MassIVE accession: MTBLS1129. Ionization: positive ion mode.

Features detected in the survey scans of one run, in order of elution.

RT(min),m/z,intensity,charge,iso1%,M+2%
6.47,805.004,2.3e3,2,109,-
6.48,997.591,1.1e4,1,45,-
6.48,506.276,8.4e3,1,45,-
6.48,417.236,8.2e3,1,19,-
6.48,438.790,7.9e3,-,-,-
6.48,491.309,7.7e3,2,67,-
6.48,420.287,6.7e3,-,-,-
6.48,510.287,6.3e3,2,55,-
6.48,257.598,6.1e3,-,-,-
6.48,913.531,5.9e3,1,42,-
6.48,239.636,4.9e3,-,-,-
6.48,508.285,4.5e3,-,-,-
6.48,770.961,3.3e3,2,89,-
6.48,479.206,3.3e3,-,-,-
6.48,230.638,3.3e3,-,-,-
6.48,717.942,3.2e3,-,-,-
6.48,621.273,3.2e3,-,-,-
6.48,736.915,3.0e3,2,82,-
6.48,550.317,2.8e3,2,50,-
6.48,457.270,1.7e4,2,46,-
6.48,456.219,1.3e4,-,-,-
6.48,474.227,9.5e3,-,-,-
6.48,494.218,6.3e3,1,32,41
6.48,518.775,6.1e3,-,-,-
6.48,364.262,4.6e3,-,-,-
6.48,251.149,3.7e3,-,-,-
6.48,451.211,3.2e3,-,-,-
6.48,476.748,2.9e3,-,-,-
6.48,477.779,2.5e3,-,-,-
6.48,309.630,2.3e3,-,-,-
6.49,260.658,9.3e3,2,26,-
6.49,539.240,6.4e3,-,-,-
6.49,247.630,5.0e3,-,-,-
6.49,782.565,2.9e3,1,48,-
6.49,566.313,2.5e3,-,-,-
6.50,426.566,1.1e4,-,-,-
6.50,372.346,5.4e3,1,21,-
6.50,260.152,4.0e3,-,-,-
6.50,587.286,3.7e3,1,36,-
6.50,271.158,2.2e3,-,-,-
6.50,530.322,1.1e4,-,-,-
6.50,448.340,8.1e3,-,-,-
6.50,564.295,2.5e3,-,-,-
6.50,472.366,2.3e3,-,-,-
6.51,321.213,1.1e4,-,-,-
6.51,101.951,8.6e3,-,-,-
6.51,151.035,6.3e3,-,-,-
6.52,400.304,4.8e3,-,-,-
6.52,570.353,3.6e3,-,-,-
6.52,548.372,1.4e4,1,27,-
6.52,594.354,7.7e3,1,32,-
6.52,468.308,3.6e3,1,23,-
6.52,293.664,2.8e3,-,-,-
6.52,612.416,2.3e3,2,76,-
6.53,305.662,6.7e3,2,36,-
6.53,590.400,5.1e3,2,55,-
6.53,518.254,8.1e3,-,-,-
6.53,363.319,4.3e3,-,-,-
6.54,502.288,1.0e4,-,-,-
6.54,359.290,3.2e3,-,-,-
6.54,570.862,3.0e3,2,72,-
6.54,273.917,2.6e3,-,-,-
6.54,510.354,1.8e4,1,21,-
6.54,568.387,9.0e3,2,61,-
6.54,300.991,6.8e3,1,20,15
6.55,274.656,3.0e3,-,-,-
6.56,546.372,1.5e4,2,52,-
6.56,406.269,7.8e3,-,-,-
6.56,399.175,6.6e3,-,-,-
6.56,301.141,6.5e3,1,17,-
6.56,548.852,5.1e3,1,26,-
6.56,371.099,3.2e3,-,-,-
6.56,465.283,8.1e3,-,-,-
6.56,184.003,7.5e3,-,-,-
6.56,355.068,3.0e3,-,-,-
6.56,82.015,2.7e3,-,-,-
6.56,257.975,2.4e3,-,-,-
6.56,537.860,2.4e3,1,27,-
6.57,272.933,5.5e3,-,-,-
6.57,524.863,1.2e4,2,39,-
6.57,526.838,8.0e3,2,50,-
6.57,283.223,2.6e3,-,-,-
6.57,603.531,2.4e3,-,-,-
6.58,217.104,4.8e3,-,-,-
6.58,515.850,3.6e3,2,71,-
6.58,273.914,3.1e3,-,-,-
6.58,216.950,2.5e3,-,-,-
6.59,493.834,5.3e3,1,22,-
6.59,991.613,2.2e3,-,-,-
6.59,986.659,1.3e4,1,52,14
6.59,504.825,9.2e3,2,57,-
6.59,229.139,3.4e3,-,-,-
6.59,600.467,3.0e3,-,-,-
6.61,480.836,1.3e4,1,7,-
6.61,556.443,3.8e3,1,32,-
6.61,947.588,3.3e3,1,49,23
6.61,231.910,3.1e3,-,-,-
6.61,504.291,2.4e3,-,-,-
6.61,482.812,9.1e3,2,47,-
6.61,632.218,2.7e3,-,-,-
6.62,471.823,6.8e3,2,57,-
6.62,272.639,4.8e3,-,-,-
6.62,283.261,3.1e3,-,-,-
6.62,824.535,3.0e3,1,41,-
6.62,365.303,2.7e3,-,-,-
6.62,458.321,1.4e4,2,50,-
6.62,460.799,6.8e3,2,49,-
6.62,482.235,6.5e3,-,-,-
6.62,528.305,5.5e3,1,36,-
6.62,243.644,4.9e3,1,24,-
6.62,565.253,4.5e3,1,21,-
6.62,501.230,3.8e3,-,-,-
6.63,292.300,6.4e3,1,23,-
6.63,565.259,4.0e3,1,23,-
6.63,520.233,3.7e3,1,37,50
6.63,441.205,2.8e3,-,-,-
6.63,449.808,5.9e3,1,17,-
6.63,443.251,4.6e3,-,-,-
6.63,903.562,4.6e3,1,48,-
6.63,326.378,4.0e3,-,-,-
6.63,512.416,3.7e3,1,32,-
6.63,423.360,2.6e3,-,-,-
6.63,441.372,2.3e3,-,-,-
6.64,273.663,5.3e3,2,32,-
6.64,530.359,4.2e3,1,27,-
6.64,525.311,3.7e3,2,60,-
6.64,310.310,2.4e3,-,-,-
6.64,632.321,9.9e3,1,32,-
6.64,548.610,5.9e3,-,-,-
6.64,780.508,5.9e3,1,42,-
6.64,335.639,4.7e3,2,45,-
6.64,436.309,4.4e3,2,53,-
6.64,285.674,4.2e3,2,45,-
6.64,649.313,2.8e3,1,37,-
6.65,859.536,5.8e3,1,40,14
6.65,427.793,2.5e3,-,-,-
6.65,439.288,2.5e3,-,-,-
6.65,450.298,7.3e3,1,15,-
6.65,272.656,3.0e3,-,-,-
6.66,490.286,3.6e3,-,-,-
6.66,253.633,3.5e3,-,-,-
6.66,440.412,3.4e3,-,-,-
6.66,815.512,6.0e3,1,46,11
6.66,229.142,3.3e3,-,-,-
6.66,82.014,2.4e3,-,-,-
6.67,239.966,7.4e3,-,-,-
6.67,414.357,6.0e3,-,-,-
6.67,231.907,3.2e3,-,-,-
6.67,82.018,2.7e3,-,-,-
6.67,429.319,2.6e3,-,-,-
6.67,736.481,7.5e3,1,40,10
6.67,341.266,4.0e3,-,-,-
6.67,297.240,4.0e3,-,-,-
6.68,283.661,2.5e3,-,-,-
6.68,316.632,2.5e3,-,-,-
6.68,274.656,1.3e4,2,34,-
6.68,594.305,4.6e3,1,31,-
6.68,275.155,3.6e3,-,-,-
6.69,771.486,5.1e3,1,38,-
6.69,331.262,3.5e3,-,-,-
6.69,229.139,3.3e3,-,-,-
6.70,309.279,7.9e3,1,24,-
6.70,692.459,6.9e3,1,39,-
6.70,280.160,2.4e3,-,-,-
6.70,366.321,2.7e3,-,-,-
6.70,330.248,2.5e3,-,-,-
6.71,350.325,1.7e4,1,19,-
6.71,343.223,9.0e3,1,22,-
6.71,151.096,8.8e3,-,-,-
6.71,389.221,4.4e3,1,19,-
6.71,394.350,4.1e3,1,26,-
6.71,267.250,3.2e3,-,-,-
6.71,345.195,3.2e3,1,23,-
6.72,506.323,4.4e3,-,-,-
6.72,311.277,3.8e3,1,27,-
6.72,727.459,3.6e3,-,-,-
6.72,522.352,3.0e3,-,-,-
6.72,172.111,2.6e3,-,-,-
6.72,256.954,2.6e3,-,-,-
6.73,678.478,1.6e4,1,32,8
6.73,228.233,1.0e4,-,-,-
6.73,683.435,2.8e3,1,40,-
6.73,474.298,2.6e3,-,-,-
6.74,648.425,6.3e3,1,42,-
6.74,282.907,3.7e3,-,-,-
6.74,231.910,2.9e3,-,-,-
6.74,82.015,2.6e3,-,-,-
6.74,648.434,6.2e3,1,42,10
6.74,257.979,2.4e3,-,-,-
6.75,634.453,1.3e4,1,33,8
6.75,360.361,3.4e3,1,22,-
6.75,639.409,3.1e3,1,33,-
6.76,603.539,2.6e3,-,-,-
6.76,273.914,3.8e3,-,-,-
6.76,788.614,3.6e3,1,40,-
6.76,313.272,2.6e3,-,-,-
6.77,604.404,5.8e3,1,32,-
6.77,595.383,2.8e3,1,34,-
6.77,590.425,1.3e4,1,28,-
6.77,272.933,5.2e3,-,-,-
